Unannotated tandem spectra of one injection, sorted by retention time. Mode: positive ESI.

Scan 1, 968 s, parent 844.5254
# Mass,relative abundance
227.2247,999
827.6733,482
659.8353,274
487.4819,70
531.4952,65
826.5082,43
228.0536,42
235.2017,31

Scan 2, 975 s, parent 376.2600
# Mass,relative abundance
358.4012,999
359.2752,360
293.2711,278
331.4090,212
302.3184,158
318.3245,139
320.3429,119
234.2682,118
341.3695,111
316.2473,94
348.4261,90
357.7308,85
334.3475,71
319.2236,70
330.3806,54
246.2571,51
263.2614,51
313.3646,47
252.3159,46
344.3200,43
219.1902,42
264.2882,37
250.2390,37
317.2977,34
332.2680,33
97.9254,32

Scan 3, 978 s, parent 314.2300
# Mass,relative abundance
297.3651,999
239.2572,256
236.2929,34
183.2092,34
226.1670,30

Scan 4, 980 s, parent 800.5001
# Mass,relative abundance
227.2518,999
783.5808,549
487.4472,118
531.4918,71

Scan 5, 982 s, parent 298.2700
# Mass,relative abundance
282.1982,999
179.2260,988
200.9566,501
271.2957,493
264.2668,489
235.1566,479
171.2085,454
241.0495,371
165.9649,356
153.1323,352
149.1927,296
165.1588,290
155.0042,288

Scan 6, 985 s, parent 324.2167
# Mass,relative abundance
263.8410,999
306.3766,974
307.3777,261
279.3379,201
316.1362,139
243.8354,78
268.2624,78
207.9577,64
259.3095,42
109.1366,42
124.1465,41
300.9902,34

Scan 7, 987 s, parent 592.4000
# Mass,relative abundance
103.0390,999
104.0423,236
165.0909,111
278.2189,109
105.0429,98
279.2224,92
277.2162,86
121.0649,85
233.1898,78
234.1937,72
166.0943,57
147.0650,56
592.3959,50
122.0684,37
235.1951,37
133.0854,35
147.0804,34
235.1182,33

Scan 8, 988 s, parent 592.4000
# Mass,relative abundance
462.4151,999
575.5647,934
463.3948,792
574.5836,723
235.2139,328
278.3212,323
279.2764,309
461.4088,303
322.3628,285
277.3391,259
236.2018,202
321.3480,175
323.3641,160
280.2502,132
209.1706,130
210.1903,100
165.1433,95
573.8870,86
237.2067,85
191.1313,72
297.1656,64
147.1487,62
253.2286,61
166.1741,59
281.2141,58
211.2062,55
254.2224,53
367.3336,50

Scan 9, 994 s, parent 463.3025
# Mass,relative abundance
303.1809,999
375.2512,724
405.2489,387
133.0855,196
189.1430,128
133.1412,109
184.1286,100
367.9456,98
138.0338,93
399.0521,90
417.8718,90
155.9955,86
285.1346,86
419.4232,83
135.0826,74

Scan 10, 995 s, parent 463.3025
# Mass,relative abundance
405.3185,999
445.4547,311
370.8414,257
446.2291,211
427.4394,57
444.5190,57
407.2257,56
406.2270,53
403.3622,42
454.7159,36
431.4937,33

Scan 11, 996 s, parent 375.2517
# Mass,relative abundance
291.3454,999
274.2928,730
259.3002,310
318.3506,217
317.3613,163
292.2794,94
331.3954,62
357.4329,45
275.2635,34
217.2336,33
330.4048,31

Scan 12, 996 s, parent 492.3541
# Mass,relative abundance
303.1816,999
363.2737,828
375.2509,706
364.2782,322
405.2487,303
418.2248,142
379.2698,100
393.3221,62
281.1988,51
380.2721,50
394.3284,48
362.1581,47
403.2061,37
260.8048,37
106.9513,36
353.4292,36
219.8569,34
227.9944,33
461.2766,33

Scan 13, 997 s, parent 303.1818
# Mass,relative abundance
219.2091,999
285.3466,802
220.1927,532
247.2770,438
257.3168,384
261.3283,120
275.3452,117
179.1546,105
187.1810,93
145.1024,83
163.1472,66
243.2517,61
286.3391,47
276.2574,38
229.2658,32

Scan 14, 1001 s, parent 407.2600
# Mass,relative abundance
304.3605,999
377.4511,632
305.3563,593
376.4491,373
303.3663,337
169.0579,85
186.2176,30
378.2715,30

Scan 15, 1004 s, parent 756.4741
# Mass,relative abundance
227.2309,999
739.5730,805
487.4470,173
227.9226,101
657.1140,50
531.5183,43

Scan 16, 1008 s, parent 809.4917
# Mass,relative abundance
751.7152,999
649.6708,413
648.6533,228
750.8688,134
791.6836,98
469.5067,72
647.7179,55
752.5006,48
777.6110,47
749.9298,45
653.7780,36

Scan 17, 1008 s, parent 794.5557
# Mass,relative abundance
647.4274,999
563.3693,686
665.4371,185
277.2161,127
233.1895,86
581.3797,76
629.4169,56
133.0858,44

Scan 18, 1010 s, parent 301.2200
# Mass,relative abundance
283.2970,999
201.2190,511
217.1980,320
243.1855,240
179.1666,215
203.1429,201
135.1527,198
245.2694,187
149.1219,177
189.2279,152
125.1306,151
151.1479,142
140.1145,130
231.2376,123
273.3232,97
264.1486,89
257.2905,85
163.0942,84
175.1261,83
177.2288,79
161.2045,66
255.3220,64
215.2595,43
205.2343,42
265.0487,41
191.2415,36

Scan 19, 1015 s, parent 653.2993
# Mass,relative abundance
597.4326,999
541.4108,191
635.4973,117
579.4290,109
598.1906,46

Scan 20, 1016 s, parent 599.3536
# Mass,relative abundance
543.3990,999
581.6725,667
582.6141,658
195.1109,631
541.6366,370
590.8933,361
539.5159,314
554.5612,251
567.6079,221
405.4572,213
580.8471,210
553.5870,206
536.7310,184
528.2745,154
564.5506,148
488.5174,123
540.5725,117
563.4198,117
514.7027,111
522.7599,105
525.4779,96
523.7142,93
471.4861,92
518.5760,91
501.4183,90
505.5894,89
537.6038,89
583.2435,88

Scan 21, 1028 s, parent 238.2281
# Mass,relative abundance
196.1894,999
166.8582,853
220.2735,514
219.2110,122
182.2010,107
124.9784,87
197.9700,79
192.7916,39
197.0883,36
163.1963,33
135.0948,31

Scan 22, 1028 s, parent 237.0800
# Mass,relative abundance
195.0359,999
116.9680,510
237.0831,126
134.9785,75

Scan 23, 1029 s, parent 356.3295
# Mass,relative abundance
320.2557,999
338.3054,80
286.0095,67
103.0751,60
138.1279,58
139.1311,56
124.1203,47
123.1169,45
109.1013,39
198.1682,38
149.0598,36
126.0916,32

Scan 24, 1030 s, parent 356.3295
# Mass,relative abundance
320.3907,999
339.4022,472
321.3845,182
227.2492,131
328.3756,38

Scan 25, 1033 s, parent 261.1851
# Mass,relative abundance
177.1431,999
205.2602,371
163.1703,307
244.0168,289
219.2011,214
135.1569,153
177.9859,75
139.0555,75
174.0384,60
202.2225,52
190.2016,45
150.1198,43
227.2599,35

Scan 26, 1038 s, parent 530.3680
# Mass,relative abundance
373.2795,999
485.4977,683
404.3668,205
403.3676,181
336.3573,144
335.3696,117
359.3656,110
512.5458,96
209.1760,95
235.1790,83
292.3605,67
513.5288,66
291.3415,63
321.3985,54
442.5143,49
484.6945,46
486.5805,45
133.1403,43
521.5087,42
280.1179,35
472.5034,34
253.3185,30

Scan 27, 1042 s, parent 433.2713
# Mass,relative abundance
265.3264,999
169.0611,646
424.8759,436
415.4255,374
416.4312,112
307.3259,104
321.1776,99
247.3083,73
349.4117,72
348.7079,66
377.3629,65
397.4171,59
318.8837,49
112.9810,48
279.3441,46
414.7034,45
375.4607,45
323.0872,43
266.1375,41
363.3888,39
373.4181,34
352.3898,33

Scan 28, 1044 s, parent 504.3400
# Mass,relative abundance
103.0389,999
104.0423,293
105.0430,137
165.0909,121
375.1912,119
121.0648,94
279.2222,93
278.2191,89
166.0942,82
209.1166,76
210.1214,60
445.2322,57
374.1876,57
108.0443,55
234.1930,54
504.3405,53
122.0681,49
277.2160,48
147.0643,41
104.1071,39
235.1952,33
133.0860,32

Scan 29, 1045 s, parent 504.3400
# Mass,relative abundance
374.2898,999
373.2858,439
486.4565,352
375.2758,347
487.4263,145
209.1667,57
235.1555,56
210.1534,53
322.3331,47
236.1314,37

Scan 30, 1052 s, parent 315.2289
# Mass,relative abundance
297.3296,999
233.2892,745
298.3528,379
149.0847,178
189.1789,100
273.2296,94
195.2475,90
203.2076,89
283.0725,82
234.0042,64
151.1634,58
209.2190,55
191.1799,51
187.0324,46
237.2629,44
185.1331,44
181.2285,36
135.1460,34
161.1798,34

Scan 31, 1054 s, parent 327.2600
# Mass,relative abundance
169.1967,999
169.9687,90
151.1957,68
205.2548,45
267.3239,45
251.0918,37
225.2313,32

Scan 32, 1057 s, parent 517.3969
# Mass,relative abundance
431.3364,999
517.3969,919
487.3988,111
363.2739,99
461.3346,92
388.2818,67
364.2814,34
444.3446,33
390.2973,31

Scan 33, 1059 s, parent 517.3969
# Mass,relative abundance
461.5656,999
499.5927,402
362.4478,246
432.4755,157
500.5553,152
444.5407,111
488.4669,90
459.5105,77
502.5300,57
481.4663,48
456.5128,47
485.5942,37
445.5095,37
458.5002,34
457.4485,33
474.3752,32

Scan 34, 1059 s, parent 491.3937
# Mass,relative abundance
379.2691,999
491.3936,873
378.2592,33

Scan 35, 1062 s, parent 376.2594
# Mass,relative abundance
358.4446,999
359.3907,282
313.3843,128
344.4071,82
335.3905,81
319.8293,70
303.3524,57
340.7309,51
318.6786,41
298.0101,41
306.3564,39
340.0852,38
210.2122,31

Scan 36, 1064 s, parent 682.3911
# Mass,relative abundance
665.6379,999
553.4158,627
283.1556,493
277.2658,430
664.6757,425
151.0221,293
321.2976,278
647.5302,275
619.5095,206
650.5150,177
537.4769,165
673.6205,154
497.5410,150
195.1424,143
327.2519,139
239.2141,135
637.3047,131
569.5171,118
666.5653,104
624.6736,94
618.7892,76
597.3541,76
371.3612,72
622.5357,68
623.8600,67
235.2194,67
209.1183,63
663.7645,60

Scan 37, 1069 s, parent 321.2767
# Mass,relative abundance
209.2206,999
303.2805,545
285.2830,81
265.3173,62
219.2293,50
237.2285,44
149.1895,42
209.9115,41
235.2951,31
304.3121,30

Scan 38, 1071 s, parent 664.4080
# Mass,relative abundance
615.4459,999
608.5690,286
271.0763,260
157.0072,257
607.5746,63
614.1080,47
647.7349,42
646.6237,41
552.5533,40
229.1901,38

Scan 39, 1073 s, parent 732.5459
# Mass,relative abundance
133.0858,999
184.0731,557
177.1118,277
117.0910,158
131.0701,51
97.1012,46
111.1168,38
257.2472,37
175.0962,34
221.1378,31

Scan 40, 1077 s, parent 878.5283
# Mass,relative abundance
843.6909,999
271.0908,933
861.8297,369
385.3231,207
842.8763,203
801.7186,113
403.4059,93
498.6896,93
499.4650,81
229.1056,80
860.7163,79
613.4854,79
457.4658,74
571.4614,70
517.4917,69
343.2662,65
842.0194,62
815.6735,44
727.5659,38
631.5544,37
271.8658,37
791.7524,35
687.5750,35
729.6873,35
573.6443,34

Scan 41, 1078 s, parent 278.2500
# Mass,relative abundance
260.3229,999
127.1531,855
113.1255,199
138.1353,160
109.0950,150
222.1600,62
218.1848,46
236.2421,46
141.1569,46
146.9231,39
190.2463,32

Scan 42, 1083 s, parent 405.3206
# Mass,relative abundance
251.3046,999
279.1515,345
333.4153,327
303.3252,273
388.4658,183
345.3365,144
251.9424,134
369.4176,122
349.3780,118
304.2292,101
389.3798,96
363.4498,89
293.3608,44
321.3455,37
151.1899,36
237.1627,34
209.2325,32
370.4505,32
305.3635,31
285.3506,30

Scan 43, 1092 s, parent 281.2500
# Mass,relative abundance
223.1754,999
207.2421,911
224.2545,699
163.2123,697
253.3193,669
149.1187,585
137.1328,560
182.2340,527
221.2024,501
125.0107,462
95.1221,414
151.1629,403
141.1443,402
189.2074,380
155.0909,373
175.2078,364
113.1522,299
140.1466,281
168.2169,241
211.2255,220
135.0652,183

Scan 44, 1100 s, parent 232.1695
# Mass,relative abundance
214.2693,999
197.1856,309
135.1380,293
158.2082,284
186.1882,225
189.2206,224
123.0684,215
133.1560,215
150.9364,197
204.1861,164
162.1497,148
187.1958,127
147.1568,121
172.1192,112
119.0784,96
136.1187,86
219.1677,71
138.8878,65
152.0264,53
158.8438,48
126.0395,30

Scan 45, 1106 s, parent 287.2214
# Mass,relative abundance
269.2927,999
231.2330,427
245.2963,409
203.2091,381
217.2220,267
149.0640,240
177.1926,222
227.0797,208
189.2419,146
163.2078,138
134.9734,102
241.8658,92
251.3059,60
184.2028,51
201.2521,43
228.2894,40
205.1838,31

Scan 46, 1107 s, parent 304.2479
# Mass,relative abundance
260.2978,999
247.9769,644
287.2785,537
248.9990,326
64.9274,300
271.1640,261
219.2570,242
263.0409,211
149.1832,175
86.0455,169
121.9855,162
166.1644,140
160.1872,137
187.1791,94
136.9860,94
262.2873,86
215.2011,68

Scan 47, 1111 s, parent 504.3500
# Mass,relative abundance
496.0083,999
486.5526,44
487.5324,32

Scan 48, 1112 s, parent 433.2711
# Mass,relative abundance
169.0258,999
265.2523,735
98.9842,423
112.9998,339
170.1409,114
210.9496,65
169.1335,60
109.1015,48
397.3108,47
208.9523,46
123.1166,44
149.1322,40
149.0597,40
107.0488,38
121.1008,36
415.3221,36
135.1165,35
97.1012,32

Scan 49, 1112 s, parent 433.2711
# Mass,relative abundance
169.0591,999
415.4667,287
321.1240,124
279.2758,94
112.9665,72
377.3303,72
323.0018,71
363.3738,69
349.4016,65
335.2369,50
416.4237,47
169.8853,41
397.4742,36
373.4433,35
307.1368,33
187.1405,31

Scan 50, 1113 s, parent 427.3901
# Mass,relative abundance
269.2449,999
409.4480,932
369.4389,387
410.4822,265
395.3847,188
382.4108,154
371.4005,143
185.1866,118
297.3071,118
367.4539,113
353.3705,99
129.0394,93
343.3427,78
305.3555,64
203.2199,63
383.4366,59
309.3349,58
355.3697,52
327.3307,52
335.3314,51
217.2555,46
325.3667,44
392.4487,44
394.4265,43
252.8302,42
386.4043,40
255.2793,40
399.4344,40

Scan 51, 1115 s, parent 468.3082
# Mass,relative abundance
451.4758,999
450.4997,680
423.4849,439
405.4207,201
325.3375,158
433.4972,151
410.4740,132
408.4320,97
370.7965,72
228.2621,59
411.4755,47
409.3814,46
255.1914,44
365.4127,43
311.3640,43
387.4062,43
393.4796,39
227.2873,39
116.1358,38
280.9083,36
195.2026,35
429.7385,35
310.3279,33
305.7695,33
367.3453,31
432.4488,30
366.3617,30

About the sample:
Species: Homo sapiens
Instrument: LTQ Orbitrap Velos
Run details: treatment: mock infection; method: lipidomics LC-MS/MS positive mode, HSS T3 column, LTQ Orbitrap Velos; material: primary human airway epithelial cells; time: 0 h
Data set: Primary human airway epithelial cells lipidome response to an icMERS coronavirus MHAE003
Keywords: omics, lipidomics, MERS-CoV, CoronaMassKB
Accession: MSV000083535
